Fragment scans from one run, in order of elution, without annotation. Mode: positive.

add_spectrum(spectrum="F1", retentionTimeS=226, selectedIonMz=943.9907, ions={217.0786: 0.06, 377.0380: 0.04, 422.8825: 0.03, 429.0888: 0.02, 449.0721: 0.07, 488.8128: 0.05, 565.8642: 0.07, 570.5641: 0.03, 594.9272: 0.04, 603.1324: 0.03, 631.3580: 0.05, 665.3815: 0.05, 690.9058: 0.06, 724.3409: 0.03, 736.2383: 0.03, 769.0714: 0.03, 789.7158: 0.06, 789.9740: 0.07, 942.2549: 0.05, 944.0030: 1.00})

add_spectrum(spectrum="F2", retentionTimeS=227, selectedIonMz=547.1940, ions={233.0815: 0.11, 234.0778: 0.03, 337.1063: 1.00, 338.0590: 0.03, 338.1110: 0.24})

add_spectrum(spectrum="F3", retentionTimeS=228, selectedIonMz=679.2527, ions={337.1045: 0.45, 338.1108: 0.12, 339.1035: 0.03, 365.1354: 1.00, 366.0870: 0.03, 366.1387: 0.17, 367.1432: 0.02})

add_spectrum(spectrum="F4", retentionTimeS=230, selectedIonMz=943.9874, ions={365.0592: 0.05, 395.0858: 0.04, 438.9203: 0.11, 453.0737: 0.09, 505.2448: 0.10, 533.2910: 0.05, 554.1191: 0.07, 592.3087: 0.03, 594.5037: 0.03, 655.6161: 0.03, 661.2897: 0.07, 663.3520: 0.07, 745.3712: 0.06, 754.8527: 0.05, 764.2965: 0.03, 901.9561: 0.08, 905.1525: 0.05, 912.0049: 0.04, 943.9973: 1.00})

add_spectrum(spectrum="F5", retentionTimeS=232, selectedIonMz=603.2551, ions={261.0715: 0.05, 261.1102: 0.16, 262.1064: 0.05, 263.0761: 0.08, 273.1453: 0.06, 291.0886: 0.05, 293.1312: 0.06, 305.0079: 0.07, 307.0739: 0.07, 337.1119: 0.22, 337.2014: 0.06, 338.0748: 0.05, 338.1101: 0.08, 340.2162: 0.06, 343.9536: 0.09, 363.2881: 0.09, 365.0583: 0.13, 365.1315: 1.00, 409.0417: 0.09, 480.1472: 0.07, 537.0961: 0.05, 582.9046: 0.05})

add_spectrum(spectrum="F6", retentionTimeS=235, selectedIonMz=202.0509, ions={87.0228: 0.09, 89.0525: 0.12, 97.9931: 0.09, 105.0323: 0.11, 161.0663: 0.10, 180.9742: 0.12, 183.0979: 0.08, 188.0978: 0.04, 190.0831: 0.11, 202.0496: 1.00})

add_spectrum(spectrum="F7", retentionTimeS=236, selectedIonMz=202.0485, ions={111.1195: 0.09, 153.9634: 0.06, 159.9605: 0.11, 179.0032: 0.09, 183.1028: 0.07, 188.1217: 0.15, 202.0487: 1.00})

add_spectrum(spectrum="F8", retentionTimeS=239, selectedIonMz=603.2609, ions={197.0104: 0.07, 251.1620: 0.08, 261.0424: 0.05, 261.0681: 0.06, 261.0997: 0.28, 262.1113: 0.13, 263.1006: 0.05, 291.1555: 0.11, 336.9957: 0.05, 337.1057: 0.28, 349.0754: 0.06, 365.0603: 0.10, 365.1322: 1.00, 366.1485: 0.23, 410.0695: 0.09, 436.0598: 0.05, 533.0405: 0.06, 564.1275: 0.06, 565.9136: 0.05, 585.5383: 0.09, 593.6156: 0.07, 601.1227: 0.05})

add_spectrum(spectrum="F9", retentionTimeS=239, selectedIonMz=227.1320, ions={105.0150: 0.31, 105.0364: 0.62, 106.0344: 0.78, 127.1168: 0.67, 128.9552: 1.00, 149.0569: 0.52, 185.1034: 0.36, 191.1788: 1.00, 209.0506: 0.22, 209.1592: 0.70, 211.0799: 0.31, 211.1033: 0.67, 211.1301: 1.00, 223.1102: 0.77})

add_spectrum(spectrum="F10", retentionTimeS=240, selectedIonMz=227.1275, ions={96.0264: 0.12, 96.0963: 0.08, 105.0200: 0.10, 148.9911: 0.10, 149.0581: 0.09, 149.1329: 0.08, 163.1176: 0.10, 167.1475: 0.11, 168.0261: 0.06, 180.0349: 0.12, 185.1061: 0.08, 209.1547: 0.10, 211.0940: 0.39, 223.0453: 0.13, 225.1153: 0.09, 227.1311: 1.00})

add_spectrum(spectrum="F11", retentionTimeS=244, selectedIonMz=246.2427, ions={120.0490: 0.88, 165.1186: 0.71, 182.1559: 0.25, 206.1326: 1.00})

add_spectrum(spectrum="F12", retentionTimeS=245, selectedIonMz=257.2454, ions={85.1021: 0.12, 101.0598: 0.21, 117.0863: 0.16, 136.1157: 0.36, 163.0789: 0.36, 164.1555: 0.11, 168.1503: 0.10, 230.9864: 0.25, 233.0407: 0.18, 234.1700: 0.08, 239.1350: 0.34, 252.0645: 0.17, 257.2467: 1.00})

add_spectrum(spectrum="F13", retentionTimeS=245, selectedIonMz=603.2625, ions={155.9844: 0.09, 189.0414: 0.10, 197.0096: 0.07, 199.1899: 0.08, 261.0315: 0.10, 261.1041: 0.46, 263.1216: 0.08, 285.0960: 0.09, 307.0710: 0.11, 336.0025: 0.08, 337.1106: 0.12, 361.9365: 0.09, 364.9610: 0.09, 365.1361: 1.00, 366.1361: 0.24, 409.0189: 0.07, 409.0573: 0.09, 410.0611: 0.12, 421.0780: 0.13, 563.0777: 0.11, 565.2803: 0.09, 589.0500: 0.09})

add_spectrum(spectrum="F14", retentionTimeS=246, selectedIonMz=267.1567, ions={108.0552: 0.09, 137.1202: 0.04, 161.9922: 0.10, 167.0902: 0.09, 175.1413: 0.08, 207.0136: 0.09, 215.0251: 0.05, 238.8586: 0.09, 243.0353: 0.12, 245.0697: 0.07, 249.1422: 0.09, 251.1801: 0.08, 267.1558: 1.00})

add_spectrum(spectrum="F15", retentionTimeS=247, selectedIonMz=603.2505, ions={179.0098: 0.08, 243.0970: 0.07, 261.1140: 0.22, 262.0952: 0.10, 262.1221: 0.05, 321.9243: 0.06, 337.0531: 0.11, 337.0975: 0.21, 338.1103: 0.06, 365.0711: 0.15, 365.1312: 1.00, 366.0447: 0.06, 366.1389: 0.25, 407.0388: 0.06, 408.0193: 0.06, 409.0656: 0.09, 418.1202: 0.08, 437.0465: 0.05, 443.1377: 0.07, 468.9875: 0.05, 587.4121: 0.09, 601.1284: 0.06})

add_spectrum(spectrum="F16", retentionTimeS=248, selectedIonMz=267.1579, ions={197.0088: 0.98, 227.0558: 1.00, 233.9319: 0.75, 250.1605: 0.35})

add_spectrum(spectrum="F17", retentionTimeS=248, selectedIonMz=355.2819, ions={192.1896: 0.15, 219.1103: 0.19, 222.0585: 0.20, 247.2339: 0.12, 256.1491: 0.11, 295.0936: 0.17, 303.1823: 0.15, 325.1312: 0.05, 331.0506: 0.23, 353.2244: 0.14, 355.2808: 1.00})

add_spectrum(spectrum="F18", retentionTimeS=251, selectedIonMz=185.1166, ions={97.0912: 0.59, 160.9741: 0.93, 161.1153: 0.21, 163.1067: 1.00})

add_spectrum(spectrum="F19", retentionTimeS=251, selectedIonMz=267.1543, ions={155.1145: 0.68, 165.0932: 0.67, 167.0428: 0.39, 191.1110: 0.60, 230.1439: 0.50, 247.0835: 1.00, 249.1338: 0.62})

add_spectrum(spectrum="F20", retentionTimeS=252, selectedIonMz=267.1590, ions={124.1180: 0.77, 163.0702: 0.69, 165.8030: 0.31, 221.1442: 0.86, 243.0853: 0.42, 247.0777: 0.61, 249.1483: 0.65, 250.1697: 0.74, 265.2280: 1.00, 265.2596: 0.52})

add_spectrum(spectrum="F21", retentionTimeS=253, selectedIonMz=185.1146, ions={96.0934: 0.07, 160.9649: 0.06, 163.1132: 0.16, 163.9353: 0.11, 167.1061: 0.08, 179.0004: 0.11, 179.1161: 0.13, 181.1063: 0.08, 181.1267: 0.08, 185.1169: 1.00})

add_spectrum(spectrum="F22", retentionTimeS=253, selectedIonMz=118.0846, ions={90.0558: 0.16, 118.0885: 1.00})

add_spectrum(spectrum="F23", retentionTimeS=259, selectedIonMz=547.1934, ions={233.0781: 0.14, 337.1061: 1.00, 338.1081: 0.23, 339.1103: 0.04})

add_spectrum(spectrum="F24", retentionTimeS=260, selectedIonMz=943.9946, ions={265.0070: 0.10, 272.9296: 0.15, 401.0889: 0.08, 511.4025: 0.15, 520.8575: 0.07, 542.1403: 0.07, 551.8022: 0.11, 565.9405: 0.13, 784.9406: 0.10, 789.9683: 0.08, 943.9871: 1.00})

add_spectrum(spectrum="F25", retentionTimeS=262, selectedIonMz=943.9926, ions={233.0775: 0.06, 249.0321: 0.06, 304.9372: 0.05, 319.0216: 0.04, 337.0996: 0.08, 339.2156: 0.06, 349.0569: 0.07, 400.0990: 0.08, 423.1264: 0.08, 446.2391: 0.10, 537.1411: 0.05, 538.1165: 0.05, 555.0930: 0.06, 606.1646: 0.04, 626.1590: 0.05, 626.8132: 0.05, 630.3715: 0.04, 694.7610: 0.04, 711.3463: 0.05, 746.6720: 0.04, 922.9956: 0.04, 943.9952: 1.00})

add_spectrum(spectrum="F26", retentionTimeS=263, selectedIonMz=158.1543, ions={90.9796: 0.15, 102.0911: 0.17, 103.0937: 0.15, 105.0344: 0.14, 121.0657: 0.16, 158.1575: 1.00})

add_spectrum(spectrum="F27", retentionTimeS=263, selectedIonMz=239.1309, ions={83.0830: 0.14, 105.0280: 0.33, 109.1067: 0.15, 117.0896: 0.12, 118.0898: 0.16, 124.0418: 0.11, 163.0237: 0.13, 163.0788: 1.00, 197.0716: 0.03})

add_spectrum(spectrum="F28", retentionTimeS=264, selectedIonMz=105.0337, ions={104.9815: 0.13, 105.0361: 1.00})

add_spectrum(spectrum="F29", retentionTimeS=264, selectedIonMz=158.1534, ions={158.1023: 0.12, 158.1578: 1.00})

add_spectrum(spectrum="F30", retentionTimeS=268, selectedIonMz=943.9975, ions={222.0779: 0.06, 261.0981: 0.08, 299.9266: 0.07, 311.0272: 0.09, 315.2024: 0.06, 319.2001: 0.04, 337.0780: 0.06, 337.1217: 0.08, 392.4819: 0.04, 487.1907: 0.09, 543.0074: 0.06, 549.0211: 0.03, 627.2909: 0.09, 632.0648: 0.06, 665.3729: 0.02, 672.9062: 0.07, 678.8156: 0.04, 784.1606: 0.11, 805.4458: 0.03, 921.8527: 0.12, 927.7645: 0.03, 943.9936: 1.00})

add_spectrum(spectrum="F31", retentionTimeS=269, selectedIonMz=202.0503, ions={111.0733: 0.10, 178.9798: 0.10, 178.9979: 0.09, 179.1260: 0.09, 185.0968: 0.04, 190.9470: 0.03, 202.0507: 1.00})

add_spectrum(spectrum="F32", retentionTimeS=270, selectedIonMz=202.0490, ions={125.0951: 0.13, 151.0053: 0.12, 191.0481: 0.10, 202.0515: 1.00})

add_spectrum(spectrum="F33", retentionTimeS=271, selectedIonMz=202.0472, ions={109.9464: 0.04, 125.0992: 0.13, 128.9604: 0.12, 148.0951: 0.11, 159.9626: 0.08, 184.0796: 0.10, 184.1870: 0.11, 185.1011: 0.07, 185.1573: 0.11, 194.9960: 0.11, 202.0464: 1.00})

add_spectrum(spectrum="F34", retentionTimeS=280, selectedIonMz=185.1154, ions={149.1346: 0.08, 163.1069: 0.12, 163.1245: 0.15, 170.0517: 0.19, 181.1193: 0.11, 181.9657: 0.04, 185.1133: 1.00})

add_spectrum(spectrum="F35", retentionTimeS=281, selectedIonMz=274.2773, ions={116.0701: 0.95, 138.9614: 0.68, 217.0083: 0.63, 220.2173: 0.59, 230.0756: 0.66, 232.8047: 0.56, 239.1668: 0.61, 251.0833: 0.56, 256.2618: 1.00})

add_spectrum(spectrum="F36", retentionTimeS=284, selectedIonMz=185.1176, ions={111.0684: 0.16, 167.0717: 0.18, 167.1468: 0.19, 185.1150: 1.00})

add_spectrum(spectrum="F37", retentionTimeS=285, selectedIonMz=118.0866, ions={117.9441: 0.20, 118.0839: 1.00, 118.1137: 0.19})

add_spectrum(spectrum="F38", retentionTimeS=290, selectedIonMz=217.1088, ions={105.0346: 1.00, 179.0013: 0.13, 193.0069: 0.16, 197.0118: 0.12, 214.9799: 0.14, 214.9959: 0.11, 217.1067: 0.29})

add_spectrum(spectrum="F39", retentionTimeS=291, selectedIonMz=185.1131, ions={98.9736: 0.56, 115.0776: 1.00, 117.0759: 0.64, 160.9774: 0.43, 171.1212: 0.13})

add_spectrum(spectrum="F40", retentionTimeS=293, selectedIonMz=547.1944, ions={233.0802: 0.11, 234.0832: 0.03, 337.1070: 1.00, 338.1092: 0.15})

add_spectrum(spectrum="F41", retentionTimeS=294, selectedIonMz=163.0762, ions={105.0173: 0.08, 105.0339: 0.09, 163.0781: 1.00})

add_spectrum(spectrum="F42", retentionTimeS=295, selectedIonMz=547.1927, ions={163.0429: 0.02, 233.0795: 0.12, 234.0788: 0.05, 337.1042: 1.00, 338.1112: 0.24, 339.0843: 0.03, 339.1148: 0.04})

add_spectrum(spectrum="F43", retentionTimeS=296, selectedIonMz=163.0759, ions={105.0340: 0.14, 163.0749: 1.00})

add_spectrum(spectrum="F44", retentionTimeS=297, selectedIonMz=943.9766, ions={148.1178: 0.35, 175.1011: 0.66, 366.0276: 0.28, 431.0696: 0.71, 481.0150: 0.64, 513.3064: 0.90, 533.2466: 0.55, 601.9617: 0.67, 630.8569: 0.69, 633.2921: 0.85, 649.0046: 0.55, 674.9593: 0.53, 713.3318: 0.95, 735.3240: 0.66, 762.9103: 0.45, 787.0601: 1.00, 829.1628: 0.19, 934.9543: 0.33})

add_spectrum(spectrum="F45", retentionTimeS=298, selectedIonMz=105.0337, ions={104.0712: 0.14, 105.0089: 0.16, 105.0352: 1.00})

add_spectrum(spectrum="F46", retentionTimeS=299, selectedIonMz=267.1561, ions={95.0857: 0.11, 159.0832: 0.07, 219.0201: 0.12, 247.0440: 0.09, 267.1546: 1.00})

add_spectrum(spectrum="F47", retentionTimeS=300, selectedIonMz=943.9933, ions={197.0064: 0.13, 221.0186: 0.04, 338.1112: 0.17, 351.2243: 0.05, 366.1282: 0.09, 373.0801: 0.12, 467.1224: 0.07, 467.4490: 0.04, 468.4169: 0.06, 483.0750: 0.14, 530.2253: 0.10, 533.9199: 0.03, 535.0223: 0.10, 635.2491: 0.06, 637.7916: 0.04, 658.8953: 0.13, 753.0449: 0.06, 773.1379: 0.05, 943.9912: 1.00})

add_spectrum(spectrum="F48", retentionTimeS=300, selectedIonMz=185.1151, ions={115.9622: 0.05, 127.1428: 0.44, 162.0086: 0.25, 185.1131: 1.00})

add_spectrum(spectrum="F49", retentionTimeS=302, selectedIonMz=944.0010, ions={219.0301: 0.33, 280.9430: 0.74, 337.1021: 0.48, 366.1389: 0.66, 380.7396: 0.50, 404.9352: 0.76, 512.0480: 0.64, 516.7082: 0.52, 516.8254: 1.00, 542.8881: 0.41, 625.2098: 0.55, 629.2271: 0.88, 783.1646: 0.52, 809.1019: 0.79, 908.7005: 0.28, 924.5142: 0.53, 927.1870: 0.45, 928.6241: 0.40})

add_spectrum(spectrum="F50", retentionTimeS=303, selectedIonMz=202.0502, ions={97.0969: 0.12, 160.9657: 0.06, 162.0798: 0.09, 176.9842: 0.05, 179.0031: 0.04, 202.0462: 1.00})

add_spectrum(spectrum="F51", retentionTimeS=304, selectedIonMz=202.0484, ions={91.0500: 0.04, 128.9630: 0.06, 179.0060: 0.12, 183.0924: 0.07, 195.0210: 0.04, 200.0258: 0.02, 202.0461: 1.00})

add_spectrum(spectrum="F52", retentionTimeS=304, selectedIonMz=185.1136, ions={105.0356: 0.39, 153.0390: 0.34, 160.9720: 0.30, 161.9723: 0.61, 166.1028: 1.00, 170.0591: 0.70})

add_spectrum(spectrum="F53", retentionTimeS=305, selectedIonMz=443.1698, ions={163.0450: 0.14, 233.0462: 0.20, 233.0786: 1.00, 234.0761: 0.12, 235.0699: 0.10, 237.0543: 0.09, 249.9718: 0.07, 255.0920: 0.06, 262.0809: 0.04, 265.7100: 0.05, 275.0362: 0.04, 277.0528: 0.12, 328.9909: 0.09, 371.1525: 0.09, 397.1457: 0.06, 399.0942: 0.08, 400.0936: 0.06, 431.6640: 0.02})

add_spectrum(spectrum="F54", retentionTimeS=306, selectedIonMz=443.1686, ions={149.0675: 0.09, 177.1708: 0.14, 192.0131: 0.10, 233.0780: 1.00, 234.0891: 0.30, 235.9359: 0.10, 239.1656: 0.03, 277.0932: 0.07, 302.1890: 0.10, 311.0738: 0.10, 322.0392: 0.12, 345.1192: 0.10, 359.0390: 0.07, 387.6934: 0.04, 425.1619: 0.05, 441.2872: 0.10})

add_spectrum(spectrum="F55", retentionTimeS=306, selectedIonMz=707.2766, ions={243.0935: 0.03, 337.1113: 0.10, 357.0803: 0.02, 365.0288: 0.09, 365.1347: 1.00, 366.0330: 0.02, 366.0750: 0.05, 366.1474: 0.19, 367.1336: 0.02, 368.1526: 0.03, 374.2023: 0.03, 392.1289: 0.02, 392.9264: 0.02, 393.1562: 0.03, 431.1387: 0.03, 643.0151: 0.03})

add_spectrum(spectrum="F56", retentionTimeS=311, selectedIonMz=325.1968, ions={95.0195: 0.22, 158.9900: 0.15, 167.1447: 0.16, 202.1151: 0.05, 225.0893: 0.12, 228.0721: 0.13, 265.1488: 0.18, 265.2528: 0.24, 266.2614: 0.08, 267.0495: 0.14, 277.1904: 0.12, 285.0526: 0.20, 286.2890: 0.15, 302.0905: 0.04, 303.0316: 0.12, 322.6916: 0.11, 323.1402: 0.14, 323.2441: 0.17, 325.1971: 1.00})

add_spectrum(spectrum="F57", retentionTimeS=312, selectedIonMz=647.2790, ions={149.0190: 0.02, 213.0061: 0.02, 233.0698: 0.02, 235.9756: 0.02, 253.0570: 0.02, 296.9669: 0.03, 335.1815: 0.02, 337.0231: 0.03, 337.1014: 1.00, 437.0475: 0.03, 437.1010: 0.03, 437.1982: 0.90, 438.1024: 0.03, 438.1976: 0.18, 439.2126: 0.06, 611.0822: 0.03})

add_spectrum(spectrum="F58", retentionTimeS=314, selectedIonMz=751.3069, ions={337.1046: 0.05, 365.1342: 0.02, 437.1071: 0.03, 437.1930: 1.00, 438.2001: 0.23, 439.2156: 0.10})

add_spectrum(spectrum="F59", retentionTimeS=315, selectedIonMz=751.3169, ions={180.9145: 0.04, 252.8986: 0.04, 270.8799: 0.05, 276.0179: 0.03, 283.0345: 0.04, 286.0611: 0.02, 335.1788: 0.06, 337.1028: 0.10, 365.1485: 0.04, 432.9445: 0.02, 437.0423: 0.05, 437.1341: 0.10, 437.1973: 1.00, 437.8893: 0.04, 438.0918: 0.08, 438.1971: 0.30, 439.2044: 0.06, 455.1747: 0.04, 561.4880: 0.03, 567.8495: 0.05, 707.9489: 0.04, 711.9485: 0.10})

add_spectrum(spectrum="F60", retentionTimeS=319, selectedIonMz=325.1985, ions={105.0333: 0.14, 127.1141: 0.13, 161.0909: 0.09, 223.2089: 0.09, 224.1521: 0.04, 257.2849: 0.10, 264.1643: 0.15, 265.2248: 0.13, 267.2760: 0.11, 269.1201: 0.13, 284.6875: 0.04, 285.2832: 0.10, 305.2388: 0.13, 309.1995: 0.06, 323.1763: 0.08, 325.2003: 1.00})

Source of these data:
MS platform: maXis
Study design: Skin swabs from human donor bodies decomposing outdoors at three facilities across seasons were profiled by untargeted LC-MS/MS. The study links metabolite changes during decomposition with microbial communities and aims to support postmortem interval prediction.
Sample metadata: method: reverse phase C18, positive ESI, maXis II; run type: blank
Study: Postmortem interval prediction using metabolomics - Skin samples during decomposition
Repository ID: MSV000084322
